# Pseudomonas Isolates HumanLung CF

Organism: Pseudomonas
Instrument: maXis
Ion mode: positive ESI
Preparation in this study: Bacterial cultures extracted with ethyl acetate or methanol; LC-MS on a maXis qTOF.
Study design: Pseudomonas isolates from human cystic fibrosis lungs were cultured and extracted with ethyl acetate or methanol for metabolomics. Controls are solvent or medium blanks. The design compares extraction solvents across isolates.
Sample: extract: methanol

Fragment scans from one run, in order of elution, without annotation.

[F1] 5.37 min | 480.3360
* 339.2867(100)
* 340.2951(30)
* 462.2988(28)
* 419.2571(21)
* 285.1464(9)
* 155.0171(9)
* 124.0185(8)
* 134.0167(8)
* 387.1636(8)
* 260.8877(7)
* 401.2019(7)
* 266.2560(7)
* 370.1925(7)
* 296.2109(7)
* 463.2983(7)
* 422.1391(7)
* 341.2875(7)
* 174.0815(6)
* 252.1600(6)
* 261.2703(6)
* 309.2959(6)
* 328.8725(6)
* 447.8471(6)
* 277.1103(6)
* 317.8485(6)
* 318.9754(6)
* 198.0437(6)
* 374.4218(6)

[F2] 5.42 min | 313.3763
* 174.0552(100)
* 159.0679(78)
* 298.2176(78)
* 228.1413(77)
* 296.3293(75)
* 162.0528(74)
* 186.0947(72)
* 129.0945(49)
* 270.0973(49)
* 194.0101(46)
* 172.0723(45)
* 249.9500(44)
* 257.1812(44)
* 282.1974(44)
* 296.2964(44)
* 187.0894(42)
* 141.1502(41)
* 311.8343(40)
* 245.0079(39)
* 191.0562(38)
* 213.8443(38)
* 297.3318(37)
* 188.9335(36)
* 231.7451(36)
* 215.9735(35)
* 68.0828(35)
* 161.0950(35)
* 144.0439(34)

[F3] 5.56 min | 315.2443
* 313.3576(100)
* 296.3279(29)
* 313.2055(26)
* 175.0594(24)
* 297.3333(24)
* 47.0621(19)
* 61.9153(17)
* 286.1248(17)
* 186.9262(16)
* 303.8683(15)
* 109.0663(15)
* 156.8954(14)
* 190.9160(14)
* 224.7508(14)
* 296.2554(14)
* 242.0274(13)
* 295.2426(13)
* 296.2143(13)
* 311.2619(13)
* 82.0189(12)
* 255.9208(12)
* 189.0731(12)
* 270.2805(12)
* 187.1166(12)
* 313.2906(12)
* 149.0584(11)
* 159.1137(11)
* 174.0106(11)

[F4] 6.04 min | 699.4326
* 315.1011(100)
* 407.2818(95)
* 383.2007(64)
* 408.2846(63)
* 605.8267(52)
* 609.3970(47)
* 212.1430(43)
* 169.0470(42)
* 153.1354(40)
* 226.9667(40)
* 235.0891(40)
* 619.9926(40)
* 680.6010(40)
* 307.2491(39)
* 314.1331(39)
* 529.2566(39)
* 575.6447(39)
* 383.0527(38)
* 521.9532(38)
* 355.8706(37)
* 357.1838(37)
* 372.2387(37)
* 503.2483(37)
* 556.4554(35)
* 561.4744(35)
* 645.6115(35)
* 695.3641(35)
* 430.9075(34)

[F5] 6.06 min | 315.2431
* 313.3531(100)
* 313.2100(98)
* 296.3295(76)
* 297.3316(74)
* 204.0054(60)
* 89.0991(59)
* 189.1417(57)
* 120.0581(51)
* 241.0599(51)
* 183.2156(49)
* 313.0973(49)
* 247.9726(48)
* 174.0502(46)
* 215.0216(45)
* 308.9079(45)
* 211.2023(40)
* 245.1048(40)
* 188.0679(39)
* 205.8841(39)
* 268.1426(38)
* 148.8692(37)
* 191.0674(36)
* 257.2469(36)
* 290.0491(36)
* 216.1404(35)
* 160.8150(34)
* 165.0638(34)
* 174.8964(34)

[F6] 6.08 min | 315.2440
* 313.3553(100)
* 296.3275(97)
* 313.2087(66)
* 297.3354(43)
* 295.2326(38)
* 272.9203(37)
* 192.2380(35)
* 219.8830(33)
* 175.0618(32)
* 188.0703(32)
* 275.9129(32)
* 74.1006(31)
* 259.7099(31)
* 262.7294(31)
* 230.8921(30)
* 313.0374(29)
* 121.0498(29)
* 146.0617(29)
* 73.9004(28)
* 170.0911(28)
* 244.0344(28)
* 282.1142(28)
* 313.1429(28)
* 277.1437(27)
* 200.0762(27)
* 300.7311(26)
* 270.2448(25)
* 186.0569(25)

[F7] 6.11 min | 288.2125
* 286.1780(100)
* 175.0636(36)
* 273.2164(14)
* 186.0584(13)
* 140.1080(12)
* 202.0832(8)
* 286.2753(7)
* 146.0593(7)
* 176.0665(6)
* 189.0749(6)
* 201.8814(6)
* 190.0924(5)
* 286.2295(5)
* 169.1324(5)
* 188.0700(5)
* 206.0440(5)
* 219.0106(5)
* 147.0659(4)
* 220.9375(4)
* 248.2829(4)
* 106.9059(4)
* 120.0515(4)
* 148.0764(4)
* 152.8647(4)
* 270.9223(4)
* 64.0517(4)
* 127.9106(4)
* 196.0052(4)

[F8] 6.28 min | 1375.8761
* 699.3915(100)
* 700.3939(47)
* 701.3995(12)
* 702.3870(5)
* 189.1483(4)
* 679.4276(4)

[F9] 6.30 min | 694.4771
* 385.2999(100)
* 551.5015(85)
* 407.2773(75)
* 153.1279(74)
* 553.3329(70)
* 315.1070(65)
* 293.1207(62)
* 197.1480(50)
* 129.0517(45)
* 386.2948(41)
* 189.1497(39)
* 211.1295(35)
* 171.1357(33)
* 137.0589(33)
* 503.2367(32)
* 639.7048(30)
* 131.0711(29)
* 101.1353(28)
* 503.2450(27)
* 647.1488(27)
* 557.6290(27)
* 147.0564(26)
* 193.8994(26)
* 421.2240(25)
* 134.9743(25)
* 286.7883(25)
* 190.1581(24)
* 199.1091(24)

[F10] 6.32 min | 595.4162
* 303.1340(100)
* 243.0441(66)
* 132.9158(65)
* 355.0642(62)
* 532.8047(57)
* 571.4566(57)
* 547.9698(56)
* 317.1271(55)
* 135.0050(52)
* 332.1717(52)
* 527.1892(52)
* 571.3900(52)
* 149.0198(51)
* 333.9255(51)
* 461.8413(49)
* 526.7599(49)
* 411.2473(48)
* 469.2378(48)
* 320.9046(47)
* 375.1850(47)
* 440.9733(47)
* 507.0252(47)
* 593.5345(47)
* 274.8994(45)
* 509.2728(38)

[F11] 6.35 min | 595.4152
* 509.2692(100)
* 510.2720(84)
* 593.7962(83)
* 126.0654(72)
* 592.4249(72)
* 553.8444(70)
* 412.2444(67)
* 155.0618(65)
* 338.2514(64)
* 133.0856(62)
* 230.1128(62)
* 548.8363(62)
* 225.0643(61)
* 481.8456(61)
* 215.0829(59)
* 256.9694(59)
* 352.1123(59)
* 158.9634(58)
* 348.8457(58)
* 564.2500(58)
* 591.8004(57)
* 509.3260(52)
* 593.9077(52)
* 226.9547(51)
* 281.9906(51)

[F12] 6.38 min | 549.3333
* 379.1686(100)
* 233.1125(72)
* 104.9889(49)
* 380.1669(42)
* 546.4070(35)
* 251.1277(31)
* 403.2389(28)
* 289.1007(27)
* 153.1277(26)
* 175.0356(25)
* 150.0242(24)
* 216.1050(22)
* 343.1385(22)
* 165.0891(22)
* 172.0034(21)
* 145.0965(20)
* 149.0195(20)
* 171.0107(20)
* 507.2080(20)
* 159.0208(20)
* 215.1005(19)
* 547.3762(19)
* 116.8811(19)
* 405.1726(19)
* 59.0651(19)
* 547.2704(19)
* 248.2041(18)
* 307.1475(18)

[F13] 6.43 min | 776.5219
* 524.3099(100)
* 543.2871(38)
* 524.8132(37)
* 359.2766(21)
* 525.3040(21)
* 561.2886(18)
* 189.1466(17)
* 153.1230(17)
* 451.2786(16)
* 147.0652(16)
* 129.0538(16)
* 360.2770(15)
* 361.2995(15)
* 773.5197(14)
* 272.1451(12)
* 414.2300(12)
* 544.2784(11)
* 64.0915(10)
* 270.1041(10)
* 354.1873(10)
* 774.5096(10)
* 323.1931(9)
* 290.1575(9)
* 451.7843(9)
* 487.5880(9)
* 526.3036(9)
* 563.3239(9)
* 111.0429(9)

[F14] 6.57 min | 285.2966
* 175.0618(100)
* 186.0537(75)
* 188.0718(36)
* 272.0761(30)
* 137.9025(29)
* 176.0375(25)
* 143.8340(25)
* 175.8422(24)
* 174.0527(24)
* 202.0801(24)
* 249.1927(24)
* 199.8538(23)
* 247.2461(23)
* 77.9041(22)
* 164.0938(22)
* 223.9403(21)
* 187.7759(20)
* 74.9474(20)
* 190.0758(19)
* 265.2442(19)
* 200.1042(18)
* 142.0689(18)
* 187.0814(18)
* 242.0369(18)
* 277.9855(18)
* 182.9248(17)

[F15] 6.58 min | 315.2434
* 313.3554(100)
* 170.0958(70)
* 297.3388(53)
* 313.2053(52)
* 313.1251(46)
* 313.2338(41)
* 286.9971(36)
* 278.1944(36)
* 283.1910(34)
* 295.8446(34)
* 180.0807(32)
* 197.0844(30)
* 204.2286(30)
* 102.0899(29)
* 156.8954(29)
* 242.2844(29)
* 268.2035(28)
* 290.1549(28)
* 49.9257(28)
* 258.9311(28)
* 198.0884(27)
* 209.0217(27)
* 272.1449(27)
* 171.0966(26)
* 250.9419(26)
* 286.2190(25)
* 302.8911(25)
* 148.9880(24)

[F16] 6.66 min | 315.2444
* 296.3326(100)
* 313.3577(87)
* 313.2089(64)
* 191.9401(45)
* 146.0568(42)
* 174.0632(41)
* 174.8621(40)
* 177.0473(39)
* 297.3660(39)
* 296.2075(38)
* 298.3343(37)
* 181.1985(36)
* 208.9096(36)
* 197.1460(34)
* 198.0913(34)
* 244.1306(34)
* 297.2459(34)
* 297.3317(34)

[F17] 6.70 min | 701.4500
* 315.1073(100)
* 409.2930(98)
* 239.1641(39)
* 333.1135(37)
* 531.2742(23)
* 385.2159(19)
* 555.3486(18)
* 699.4478(17)
* 410.2964(15)
* 556.3560(15)
* 557.3694(14)
* 171.1359(13)
* 334.1145(12)
* 697.4501(12)
* 503.2400(12)
* 387.3074(12)
* 383.1112(11)
* 658.8224(11)
* 667.5325(11)
* 247.7784(11)
* 562.4792(11)
* 218.1870(10)
* 392.1282(10)
* 301.8986(10)
* 342.2037(10)
* 699.5310(10)
* 522.8355(9)
* 558.5742(9)

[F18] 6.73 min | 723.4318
* 553.2620(100)
* 525.2272(74)
* 251.0493(27)
* 177.0151(25)
* 526.2343(25)
* 554.2599(24)
* 407.2040(22)
* 243.1403(21)
* 577.3238(21)
* 265.7665(18)
* 676.0570(17)
* 153.0542(16)
* 185.9892(16)
* 261.1410(16)
* 557.3666(15)
* 315.1639(15)
* 514.7831(15)
* 570.2827(15)
* 233.1125(15)
* 579.5373(15)
* 263.0489(14)
* 379.1713(14)
* 263.1102(14)
* 688.3625(14)
* 313.1362(14)
* 359.1663(14)
* 506.2596(14)
* 721.4757(14)

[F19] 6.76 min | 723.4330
* 525.2306(100)
* 526.2292(42)
* 233.1130(28)
* 579.5237(26)
* 553.2544(25)
* 554.2522(21)
* 251.0514(20)
* 252.0434(17)
* 525.9790(17)
* 309.2963(17)
* 323.1468(16)
* 578.3320(16)
* 215.0975(16)
* 379.1703(16)
* 549.4973(16)
* 552.2116(16)
* 584.8081(14)
* 177.0137(14)
* 239.0932(14)
* 442.7005(14)
* 83.9217(13)
* 505.7717(13)
* 525.1173(13)
* 595.3052(13)
* 552.3519(13)
* 170.9980(12)
* 611.9392(12)
* 304.1706(12)

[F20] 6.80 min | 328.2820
* 326.2478(100)
* 326.3804(71)
* 285.2800(49)
* 267.2668(41)
* 172.0725(32)
* 160.0740(31)
* 185.0785(31)
* 65.9783(23)
* 319.0467(22)
* 159.0713(21)
* 325.1920(20)
* 200.2478(19)
* 272.1287(19)
* 141.9552(19)
* 205.0827(18)
* 286.8794(18)
* 184.0703(17)
* 301.1660(17)
* 235.1805(16)
* 292.7355(16)
* 302.0263(16)
* 325.9854(16)
* 217.9372(15)
* 240.9301(15)
* 186.2290(15)
* 235.0982(15)
* 269.1763(15)
* 271.1567(15)

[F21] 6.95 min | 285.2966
* 175.0600(100)
* 146.0605(34)
* 186.0545(30)
* 111.1142(23)
* 117.0942(20)
* 266.2854(20)
* 130.0629(19)
* 199.1709(19)
* 113.0563(18)
* 188.0841(18)
* 209.2089(18)
* 185.9781(17)
* 207.0991(17)
* 283.2214(17)
* 183.0647(16)
* 201.0679(16)
* 135.0020(16)
* 208.8321(16)
* 147.0974(16)
* 200.0705(16)
* 81.0183(15)
* 237.0821(15)
* 144.0775(14)
* 235.2507(14)
* 283.1108(14)
* 174.0530(14)
* 160.0312(13)

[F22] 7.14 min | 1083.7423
* 553.3336(100)
* 554.3371(37)
* 555.3400(13)
* 407.2756(6)
* 202.0000(4)

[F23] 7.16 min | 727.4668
* 315.1037(100)
* 435.3095(94)
* 503.2488(28)
* 581.3613(22)
* 357.1971(17)
* 334.1229(16)
* 436.3153(16)
* 582.3652(16)
* 333.1161(15)
* 647.9742(15)
* 413.2910(13)
* 557.2827(13)
* 658.2603(12)
* 169.0987(11)
* 436.3600(11)
* 184.1809(11)
* 396.1133(11)
* 192.0228(11)
* 508.5133(11)
* 317.1278(11)
* 347.0456(11)
* 208.2029(10)
* 253.0676(10)
* 227.9568(10)
* 532.2855(10)
* 557.3191(10)
* 189.1690(10)
* 211.1293(10)

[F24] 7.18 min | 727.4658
* 435.3053(100)
* 315.1035(92)
* 333.1181(64)
* 169.0470(53)
* 503.2463(48)
* 316.1110(40)
* 211.1296(33)
* 135.1154(33)
* 723.5159(32)
* 219.2020(31)
* 602.8822(31)
* 275.8898(29)
* 373.2834(27)
* 294.1158(26)
* 718.9496(26)
* 414.3354(25)
* 653.8168(25)
* 373.1105(24)
* 575.3153(24)
* 659.2767(24)
* 147.9961(24)
* 474.3673(24)
* 363.0185(23)
* 681.4784(23)
* 357.4402(23)
* 436.3145(23)
* 550.5108(23)
* 603.8499(23)

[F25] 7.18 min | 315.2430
* 296.3339(100)
* 263.1133(53)
* 296.1598(48)
* 313.2139(44)
* 313.3564(42)
* 170.8314(41)
* 175.0616(41)
* 297.3393(41)
* 130.0640(40)
* 236.7943(37)
* 297.9051(37)
* 174.0528(36)
* 270.0845(36)
* 265.7209(36)
* 217.9607(35)
* 206.7672(34)
* 257.1799(33)
* 298.9225(33)
* 227.0686(32)
* 272.2009(31)
* 256.0098(26)

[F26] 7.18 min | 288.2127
* 286.1797(100)
* 175.0639(61)
* 174.0540(23)
* 188.0706(22)
* 186.0551(15)
* 176.0677(14)
* 182.8899(13)
* 214.1268(13)
* 140.1074(12)
* 167.0739(12)
* 146.0610(11)
* 71.1002(11)
* 190.0817(11)
* 140.0698(10)
* 142.1235(10)
* 200.0677(10)
* 279.8763(10)
* 246.0557(10)
* 273.2195(10)
* 198.1250(10)
* 220.8606(10)
* 243.0347(10)
* 159.0612(9)
* 170.0911(9)
* 105.9637(9)
* 144.1301(9)
* 181.0942(9)
* 99.0097(9)

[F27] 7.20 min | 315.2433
* 313.3587(100)
* 313.2100(66)
* 296.3323(52)
* 117.0729(26)
* 267.8396(22)
* 213.7543(21)
* 297.3362(20)
* 247.1523(20)
* 279.7365(20)
* 298.3448(20)
* 257.1958(19)
* 280.2225(18)
* 256.0038(18)
* 268.9348(17)
* 253.1468(17)
* 289.7949(17)
* 175.0622(16)
* 186.8148(16)
* 246.1524(16)
* 308.1879(15)
* 147.8610(15)
* 231.8968(14)
* 284.9685(14)
* 313.1605(14)

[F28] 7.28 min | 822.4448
* 820.3989(100)
* 733.2528(83)
* 405.2531(76)
* 551.1083(69)
* 556.4457(69)
* 219.2196(67)
* 161.0168(63)
* 432.8634(63)
* 761.0196(63)
* 577.5263(61)
* 581.2478(61)
* 403.2810(60)
* 304.9516(56)
* 282.8966(55)
* 801.4109(55)
* 508.8049(53)
* 755.4589(53)
* 358.8907(52)
* 653.7809(49)
* 753.7045(49)
* 262.9196(48)
* 548.7335(48)
* 695.3638(47)
* 695.6366(47)
* 775.3450(41)
* 818.5565(37)
* 820.5588(37)

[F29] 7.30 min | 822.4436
* 820.4049(100)
* 639.1870(38)
* 737.4073(38)
* 135.0021(37)
* 819.5535(36)
* 775.7949(34)
* 655.4610(33)
* 760.7619(32)
* 95.0821(30)
* 591.4857(27)
* 726.3518(27)
* 262.9164(26)
* 420.3100(26)
* 576.5376(26)
* 809.2933(26)
* 226.9581(26)
* 584.5961(26)
* 755.4556(25)
* 565.2285(25)
* 606.8162(25)
* 753.3607(25)
* 770.1526(25)
* 803.6714(25)
* 158.9608(24)
* 629.1214(24)
* 581.2384(23)
* 718.0323(23)
* 734.2825(23)

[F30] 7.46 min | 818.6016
* 576.5078(100)
* 815.5150(80)
* 816.5254(80)
* 297.2770(73)
* 760.4656(70)
* 226.9536(69)
* 463.1590(68)
* 560.7721(68)
* 815.4029(66)
* 265.9674(65)
* 537.6513(65)
* 351.0005(63)
* 346.0864(62)
* 175.0517(61)
* 549.8388(61)
* 769.4517(61)
* 288.1276(58)
* 680.8345(58)
* 747.1046(55)
* 747.2678(54)
* 707.4198(52)
* 748.7261(52)
* 751.8652(52)
* 783.5280(52)
* 257.0395(51)
* 699.5359(51)
* 766.4413(51)
* 592.4926(49)

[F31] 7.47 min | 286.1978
* 175.0638(100)
* 146.0531(21)
* 188.0700(21)
* 186.0542(16)
* 134.0606(16)
* 174.0584(15)
* 132.0388(15)
* 147.0685(14)
* 283.3119(14)
* 160.1396(14)
* 202.0850(14)
* 91.0535(14)
* 176.0631(14)
* 269.0067(14)
* 275.0479(13)
* 146.1147(13)
* 214.0833(13)
* 154.1293(13)
* 220.9317(12)
* 201.1838(12)
* 138.0989(11)
* 265.2477(11)
* 189.0740(10)

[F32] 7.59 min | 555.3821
* 409.2912(100)
* 211.1312(44)
* 187.0575(39)
* 553.3557(32)
* 239.1619(20)
* 358.1873(20)
* 494.0236(18)
* 552.3531(18)
* 357.1840(16)
* 383.6956(15)
* 236.9935(14)
* 410.2995(14)
* 339.2657(14)
* 348.2256(14)
* 453.6981(14)
* 482.1384(14)
* 129.0586(13)
* 263.1489(13)
* 428.9774(13)
* 135.1224(13)
* 240.1680(13)
* 512.6588(13)
* 529.8375(13)
* 271.0885(13)
* 148.0716(13)
* 152.0565(13)
* 352.2842(13)
* 463.6732(13)

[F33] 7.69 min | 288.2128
* 286.1791(100)
* 175.0617(59)
* 202.0878(32)
* 186.0542(28)
* 188.0710(24)
* 146.0582(17)
* 147.0638(16)
* 115.0345(15)
* 176.1881(15)
* 130.0686(15)
* 200.0734(14)
* 217.0775(14)
* 176.0667(13)
* 177.0686(13)
* 189.0925(13)
* 204.8548(13)
* 104.9687(12)
* 187.0570(12)
* 189.0678(12)
* 89.1254(12)
* 158.1091(12)
* 273.2164(12)
* 170.0496(12)
* 171.1332(12)
* 268.2729(11)

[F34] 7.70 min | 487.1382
* 485.1133(100)
* 470.3632(14)
* 311.2960(11)
* 485.1978(11)
* 199.0952(11)
* 167.1099(10)
* 331.2295(10)
* 419.7474(9)
* 442.1731(9)
* 171.0604(8)
* 220.9405(8)
* 444.8044(8)
* 485.2784(8)
* 434.3759(8)
* 339.0641(8)
* 382.8814(8)
* 432.1024(8)
* 312.2772(7)
* 344.7627(7)

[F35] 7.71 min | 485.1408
* 207.0963(100)
* 230.8014(100)
* 338.2805(100)
* 283.1712(95)
* 245.1733(93)
* 467.3819(91)
* 260.8237(87)
* 335.2464(87)
* 348.9720(87)
* 411.7395(86)
* 482.8127(86)
* 328.0867(84)
* 216.9192(82)
* 289.9034(82)
* 468.9704(82)
* 225.0464(80)
* 468.7938(79)
* 336.8110(77)
* 385.2207(77)
* 317.2120(75)
* 357.9491(75)
* 483.2773(75)
* 270.9353(73)
* 321.1219(73)
* 482.2547(73)
* 482.3522(73)
* 449.4277(71)
* 458.2394(71)

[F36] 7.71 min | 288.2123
* 286.1799(100)
* 188.0698(47)
* 175.0625(43)
* 186.0513(36)
* 140.1078(15)
* 273.2918(13)
* 202.0906(13)
* 176.0728(11)
* 179.1397(11)
* 283.3419(11)
* 273.2186(11)
* 125.9135(11)
* 134.1181(11)
* 158.8480(11)
* 189.0842(11)
* 266.0323(11)
* 247.0179(10)
* 269.2645(10)
* 284.9551(10)
* 174.0554(10)
* 87.0805(10)
* 146.0607(10)
* 88.9658(9)
* 147.0622(9)
* 183.9920(9)
* 224.7599(9)
* 233.8674(9)
* 214.0832(9)

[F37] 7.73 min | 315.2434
* 313.3558(100)
* 296.3308(79)
* 297.3292(44)
* 313.2086(32)
* 115.0152(21)
* 119.0203(21)
* 83.8726(19)
* 212.9086(19)
* 199.9607(16)
* 134.1757(16)
* 172.1001(15)
* 297.3558(15)
* 189.0704(15)
* 240.0722(14)
* 267.1626(14)
* 132.9157(14)
* 196.1360(14)
* 313.2696(13)
* 175.0542(13)
* 272.8577(12)

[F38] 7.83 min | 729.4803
* 315.1040(100)
* 437.3202(80)
* 184.0706(50)
* 727.4546(49)
* 316.1137(41)
* 583.3826(36)
* 378.3305(31)
* 239.1639(26)
* 333.9905(23)
* 438.3278(23)
* 531.2742(20)
* 663.8819(20)
* 129.0561(19)
* 169.0437(19)
* 649.3268(19)
* 252.9568(17)
* 430.9158(17)
* 333.1366(16)
* 578.4879(16)
* 620.7354(16)
* 514.2044(16)
* 651.9607(16)
* 385.2151(15)
* 585.3896(15)
* 317.1035(15)
* 377.2066(15)
* 423.2231(15)
* 664.4202(15)

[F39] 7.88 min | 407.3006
* 135.0043(100)
* 339.2323(55)
* 184.8970(53)
* 338.8367(53)
* 271.9809(52)
* 210.9708(49)
* 150.0658(47)
* 343.2273(47)
* 384.9628(47)
* 305.7964(44)
* 404.2563(44)
* 111.0806(43)
* 211.1356(43)
* 293.1885(43)
* 165.1838(42)
* 405.0768(42)
* 405.1769(42)
* 214.9252(40)
* 237.9682(39)
* 320.3663(39)
* 371.1375(39)
* 311.2024(37)
* 340.1197(37)
* 379.3310(37)
* 213.1380(36)
* 270.9745(36)
* 403.6845(36)
* 404.9687(36)

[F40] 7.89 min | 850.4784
* 848.4157(100)
* 369.0477(68)
* 587.3265(68)
* 735.9164(65)
* 628.8515(62)
* 772.5614(62)
* 809.0891(62)
* 371.1873(61)
* 610.8954(61)
* 771.5056(61)
* 150.9812(60)
* 270.9731(58)
* 263.9367(57)
* 442.2354(57)
* 847.5084(57)
* 193.9963(56)
* 847.3961(56)
* 362.9349(54)
* 728.8307(54)
* 429.1664(53)
* 601.8026(53)
* 778.4955(53)
* 827.0082(53)
* 846.4150(53)
* 360.9968(51)
* 609.2836(51)
* 677.7745(51)
* 719.1998(51)

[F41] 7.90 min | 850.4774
* 848.4149(100)
* 268.9806(58)
* 397.8379(58)
* 297.0919(57)
* 640.7927(54)
* 304.9066(53)
* 226.9506(52)
* 245.9996(52)
* 413.2711(52)
* 285.0559(49)
* 293.2430(49)
* 635.8214(49)
* 848.6251(48)
* 800.8090(47)
* 732.4185(46)
* 228.9523(45)
* 847.6772(45)
* 270.9714(43)
* 846.4024(43)
* 848.1291(43)
* 496.8400(40)
* 262.8713(39)
* 690.5615(39)
* 847.4535(39)
* 847.5106(33)

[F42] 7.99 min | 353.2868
* 338.3432(100)
* 351.2899(68)
* 331.3042(46)
* 181.0782(34)
* 215.8948(33)
* 160.1290(32)
* 172.1655(32)
* 350.1903(31)
* 153.1280(31)
* 266.2855(29)
* 129.9801(28)
* 205.8670(27)
* 209.2032(27)
* 314.2989(27)
* 315.1495(26)
* 111.0954(25)
* 137.1419(25)
* 223.9970(25)
* 347.9915(24)
* 107.8480(23)
* 272.8809(23)
* 286.9772(23)
* 288.9185(23)
* 335.3047(23)
* 213.1381(23)
* 351.1882(23)
* 216.9250(22)
* 218.1722(22)

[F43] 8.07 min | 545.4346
* 363.1657(100)
* 144.0797(91)
* 288.2014(90)
* 221.1353(88)
* 293.1198(81)
* 477.8264(78)
* 529.3831(78)
* 481.2640(76)
* 474.1931(74)
* 507.4991(74)
* 353.2812(72)
* 480.1996(71)
* 501.2079(71)
* 284.2665(69)
* 518.5306(69)
* 83.0872(67)
* 283.2611(67)
* 498.9833(67)
* 147.0755(65)
* 508.0013(64)
* 241.1490(62)
* 362.9345(60)
* 478.1176(57)
* 270.9746(53)

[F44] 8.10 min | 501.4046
* 377.7322(100)
* 189.8289(57)
* 401.2535(54)
* 136.9306(53)
* 472.1766(52)
* 394.4082(51)
* 378.7421(50)
* 437.2454(50)
* 309.9890(49)
* 485.3413(49)
* 177.1081(48)
* 458.1372(48)
* 175.0541(47)
* 497.8243(47)
* 409.1714(46)
* 196.9448(45)
* 226.9477(43)
* 260.1683(41)
* 433.8116(41)
* 275.7309(40)
* 416.9512(40)
* 435.1669(39)
* 174.0316(37)
* 366.2398(37)
* 390.8561(37)
* 430.9033(36)
* 184.8835(33)
* 435.1770(31)

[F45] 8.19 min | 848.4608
* 846.4139(100)
* 270.9783(46)
* 759.3955(40)
* 664.2305(39)
* 474.9477(35)
* 566.0609(34)
* 740.7657(31)
* 784.4688(30)
* 219.2047(29)
* 608.7041(29)
* 657.8925(28)
* 579.8525(27)
* 836.8555(27)
* 418.8711(26)
* 441.2945(26)
* 586.0878(26)
* 594.2610(26)
* 706.6469(26)
* 389.0293(25)
* 402.8374(25)
* 414.8050(25)
* 793.8081(25)
* 214.0277(24)
* 282.8663(24)
* 779.9615(24)
* 822.7339(24)
* 400.9269(24)
* 551.6079(24)

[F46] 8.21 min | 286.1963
* 186.0555(100)
* 175.0642(73)
* 174.0553(52)
* 188.0682(42)
* 146.0589(37)
* 243.1989(29)
* 147.0684(28)
* 215.0681(26)
* 85.9110(25)
* 187.1711(25)
* 152.9457(24)
* 189.0758(24)
* 190.0839(23)
* 232.8763(22)
* 214.0772(22)
* 113.9656(19)
* 270.2773(19)
* 163.1419(19)
* 235.8460(19)
* 261.1481(19)

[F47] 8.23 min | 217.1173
* 215.0907(100)
* 215.1247(85)
* 201.0819(54)
* 79.8798(53)
* 188.0704(50)
* 186.9153(46)
* 133.0671(45)
* 204.9771(45)
* 196.9727(44)
* 133.9614(43)
* 171.0316(38)
* 63.0176(37)
* 166.1441(36)
* 172.1313(36)

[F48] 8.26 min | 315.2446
* 313.3553(100)
* 313.2130(49)
* 296.3334(40)
* 284.8543(30)
* 146.1170(27)
* 292.0517(27)
* 260.1846(27)
* 233.8065(26)
* 174.0502(25)
* 237.1465(25)
* 261.1708(25)
* 304.9413(24)
* 311.2096(24)
* 156.0668(24)
* 164.8567(24)
* 249.9062(23)
* 148.0712(22)
* 230.0131(22)
* 110.0597(21)
* 187.0596(21)
* 201.0821(21)
* 250.9326(21)
* 307.1514(21)
* 311.2622(21)
* 267.1953(21)
* 271.2039(21)
* 169.0340(20)
* 237.2231(20)

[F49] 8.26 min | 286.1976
* 175.0611(100)
* 186.0539(81)
* 188.0727(61)
* 226.2298(41)
* 201.0708(38)
* 243.2318(35)
* 146.0605(35)
* 187.0624(35)
* 203.0363(35)
* 93.9062(33)
* 281.8769(32)
* 244.2396(31)
* 284.3307(31)
* 99.9145(30)
* 227.2095(30)
* 277.7236(30)
* 214.0861(29)
* 218.1340(29)
* 115.1070(28)
* 266.2595(28)
* 57.9542(28)
* 153.8255(28)
* 161.9802(28)
* 189.0678(28)
* 222.1371(28)
* 212.8942(27)
* 225.8111(26)
* 261.2480(26)

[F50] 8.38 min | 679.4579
* 631.0182(100)
* 612.9768(85)
* 587.5911(75)
* 659.1939(75)
* 218.9189(72)
* 648.1253(69)
* 309.2292(68)
* 655.0118(68)
* 247.1989(65)
* 362.9232(63)
* 613.7208(63)
* 247.2208(62)
* 666.6268(62)
* 230.9370(60)
* 315.2267(58)
* 249.1767(57)
* 677.4013(57)
* 405.0044(55)
* 541.3336(55)
* 676.4731(55)
* 147.0755(54)
* 349.8492(54)
* 536.4670(46)
* 677.9495(42)

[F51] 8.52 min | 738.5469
* 164.0086(100)
* 577.5107(85)
* 575.5073(83)
* 597.4690(69)
* 563.5004(61)
* 599.4990(59)
* 441.2303(55)
* 551.1730(44)
* 121.1043(43)
* 219.2105(43)
* 95.0877(41)
* 413.1947(40)
* 487.3105(40)
* 120.9651(39)
* 226.9528(39)
* 549.4861(39)
* 602.1242(39)
* 736.4872(39)
* 138.1337(35)
* 671.7684(35)
* 736.1802(35)
* 209.1424(35)
* 270.9771(35)
* 697.4841(35)
* 315.2303(34)
* 375.7586(34)
* 690.3563(34)
* 642.4748(32)
